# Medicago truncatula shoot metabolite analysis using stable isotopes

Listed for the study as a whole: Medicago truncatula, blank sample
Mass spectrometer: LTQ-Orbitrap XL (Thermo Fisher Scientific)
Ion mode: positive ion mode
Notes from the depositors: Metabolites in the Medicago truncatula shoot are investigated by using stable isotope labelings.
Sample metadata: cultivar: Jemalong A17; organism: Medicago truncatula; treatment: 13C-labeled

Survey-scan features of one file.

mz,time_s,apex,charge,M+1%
447.182,1144,9.3e6,-,-
446.179,1144,5.9e6,-,-
347.184,1144,4.2e6,-,-
445.175,1144,3.2e6,-,-
346.181,1144,3.1e6,-,-
471.171,1144,2.0e6,-,-
470.167,1144,1.9e6,-,-
444.172,1144,1.7e6,-,-
676.335,1144,1.5e6,-,-
469.164,1144,1.4e6,-,-
677.338,1144,1.4e6,-,-
472.174,1144,1.3e6,1,42
678.342,1144,1.1e6,1,53
443.169,1144,1.0e6,-,-
674.328,1144,9.9e5,-,-
468.161,1144,9.4e5,-,-
433.135,1144,6.8e5,1,28
348.188,1146,3.7e6,-,-
349.191,1146,2.2e6,1,3
345.178,1146,1.7e6,-,-
155.155,1146,1.6e6,1,11
675.332,1146,1.4e6,-,-
352.140,1146,9.4e5,-,-
353.143,1146,8.0e5,-,-
344.174,1146,7.3e5,-,-
351.136,1146,6.9e5,-,-
439.218,1150,1.1e6,1,32
277.166,1159,4.9e6,1,17
265.158,1174,2.6e6,1,7
264.155,1174,1.9e6,-,-
263.152,1174,1.2e6,-,-
209.096,1174,1.0e6,1,2
262.148,1174,7.9e5,-,-
261.145,1176,1.1e6,-,-
208.092,1176,7.6e5,-,-
227.128,1197,1.0e6,1,13
412.228,1197,7.3e5,-,-
307.093,1210,1.7e6,-,-
308.096,1210,1.1e6,-,-
310.103,1210,1.1e6,1,12
309.100,1210,9.8e5,-,-
220.191,1211,1.6e6,-,-
422.298,1211,1.4e6,-,-
221.194,1211,1.3e6,-,-
219.188,1211,1.3e6,-,-
423.301,1211,1.2e6,-,-
421.295,1211,1.1e6,-,-
424.305,1211,7.7e5,1,30
420.291,1211,7.4e5,-,-
218.184,1211,7.3e5,-,-
403.256,1217,1.5e6,-,-
404.259,1217,1.2e6,-,-
402.252,1217,1.2e6,-,-
401.249,1217,8.3e5,-,-
405.263,1217,7.9e5,1,26
376.264,1229,1.8e6,1,10
375.261,1229,1.2e6,-,-
353.188,1229,7.2e5,1,7
119.107,1254,8.3e5,1,6
287.180,1254,7.7e5,1,4
286.177,1254,6.7e5,-,-
422.224,1267,8.1e5,-,-
358.254,1271,8.9e5,1,10
313.196,1271,7.9e5,-,-
357.250,1271,7.5e5,-,-
312.192,1271,7.1e5,-,-
348.188,1275,8.2e5,-,-
345.178,1275,7.8e5,-,-
347.184,1277,1.1e6,-,-
346.181,1277,1.0e6,-,-
681.278,1277,8.2e5,-,-
358.254,1285,7.6e5,1,9
357.250,1285,7.5e5,-,-
332.153,1296,2.7e6,1,17
511.309,1300,5.2e6,-,-
510.305,1300,5.1e6,-,-
512.312,1300,4.0e6,1,49
509.302,1300,4.0e6,-,-
220.191,1300,3.9e6,-,-
219.188,1300,3.3e6,-,-
221.194,1300,3.2e6,-,-
508.299,1300,2.7e6,-,-
218.184,1300,2.0e6,-,-
507.295,1300,1.7e6,-,-
516.264,1300,1.5e6,-,-
515.261,1300,1.4e6,-,-
222.198,1300,1.3e6,-,-
1003.580,1300,1.2e6,1,86
1002.577,1300,1.2e6,-,-
514.257,1300,1.2e6,-,-
506.292,1300,1.2e6,-,-
217.181,1300,1.1e6,-,-
1001.574,1300,1.1e6,-,-
517.267,1300,1.0e6,-,-
1000.570,1300,9.5e5,-,-
513.254,1300,9.1e5,-,-
505.289,1300,8.5e5,-,-
493.279,1300,8.1e5,-,-
504.285,1300,8.0e5,-,-
494.282,1300,7.8e5,-,-
209.154,1300,7.5e5,-,-
501.275,1300,7.5e5,-,-
503.282,1300,7.5e5,-,-
502.279,1300,7.4e5,-,-
500.272,1300,7.0e5,-,-
999.567,1300,6.8e5,-,-
406.220,1314,8.0e5,-,-
407.223,1314,7.7e5,-,-
405.217,1314,7.5e5,-,-
252.087,1321,4.1e6,1,20
321.145,1336,8.8e5,-,-
523.317,1354,1.2e6,-,-
522.313,1354,1.1e6,-,-
524.320,1354,1.0e6,-,-
521.310,1354,7.9e5,-,-
525.323,1354,7.5e5,1,46
402.215,1365,1.9e6,-,-
401.212,1365,1.8e6,-,-
400.209,1365,1.5e6,-,-
403.219,1365,1.4e6,-,-
399.205,1365,1.0e6,-,-
418.239,1365,8.6e5,-,-
419.242,1365,7.9e5,-,-
623.125,1372,7.7e5,1,42
392.214,1396,4.9e6,-,-
183.186,1396,4.8e6,1,12
391.211,1396,3.8e6,-,-
393.217,1396,3.3e6,1,4
390.207,1396,2.1e6,-,-
375.187,1396,1.6e6,-,-
397.169,1396,1.4e6,-,-
420.245,1396,1.3e6,-,-
374.184,1396,1.2e6,-,-
396.166,1396,1.1e6,-,-
376.191,1396,1.1e6,1,4
419.242,1396,1.0e6,-,-
421.249,1396,8.9e5,1,7
357.177,1396,8.9e5,-,-
398.173,1396,8.3e5,1,4
389.204,1396,7.5e5,-,-
356.173,1396,7.1e5,-,-
145.123,1398,9.9e5,-,-
145.123,1404,1.2e6,1,9
417.226,1405,4.3e6,-,-
418.230,1405,4.2e6,-,-
400.200,1405,4.1e6,-,-
401.203,1405,3.9e6,-,-
416.223,1405,3.2e6,-,-
399.196,1405,3.1e6,-,-
419.233,1405,2.6e6,1,7
402.207,1405,2.6e6,1,6
415.220,1405,2.0e6,-,-
445.258,1405,1.9e6,-,-
398.193,1405,1.8e6,-,-
446.261,1405,1.8e6,-,-
444.254,1405,1.4e6,-,-
423.185,1405,1.3e6,-,-
422.182,1405,1.3e6,-,-
414.216,1405,1.2e6,-,-
447.264,1405,1.2e6,1,8
397.190,1405,1.1e6,-,-
421.178,1405,1.1e6,-,-
360.185,1405,8.9e5,1,18
443.251,1405,8.6e5,-,-
424.188,1405,7.8e5,1,8
413.213,1405,6.9e5,-,-
396.186,1405,6.9e5,-,-
479.299,1409,8.4e5,-,-
480.302,1409,8.4e5,1,52
182.191,1415,1.2e6,1,12
145.123,1417,1.5e6,1,10
400.200,1419,5.3e6,-,-
401.203,1419,5.2e6,-,-
418.230,1419,4.2e6,-,-
417.226,1419,4.0e6,-,-
399.196,1419,4.0e6,-,-
402.206,1419,3.4e6,1,7
416.223,1419,3.1e6,-,-
419.233,1419,2.6e6,1,7
445.258,1419,2.5e6,-,-
446.261,1419,2.4e6,-,-
398.193,1419,2.4e6,-,-
415.220,1419,1.8e6,-,-
444.254,1419,1.7e6,-,-
447.264,1419,1.5e6,1,9
423.185,1419,1.3e6,-,-
422.182,1419,1.3e6,-,-
397.190,1419,1.2e6,-,-
443.251,1419,1.0e6,-,-
421.178,1419,9.9e5,-,-
414.216,1419,9.6e5,-,-
424.188,1419,8.1e5,-,-
420.175,1419,7.1e5,-,-
396.186,1419,6.7e5,-,-
451.269,1434,8.0e5,-,-
452.272,1434,7.0e5,-,-
294.108,1453,2.6e6,1,12
293.105,1453,2.5e6,-,-
292.101,1453,2.5e6,-,-
291.098,1455,1.4e6,-,-
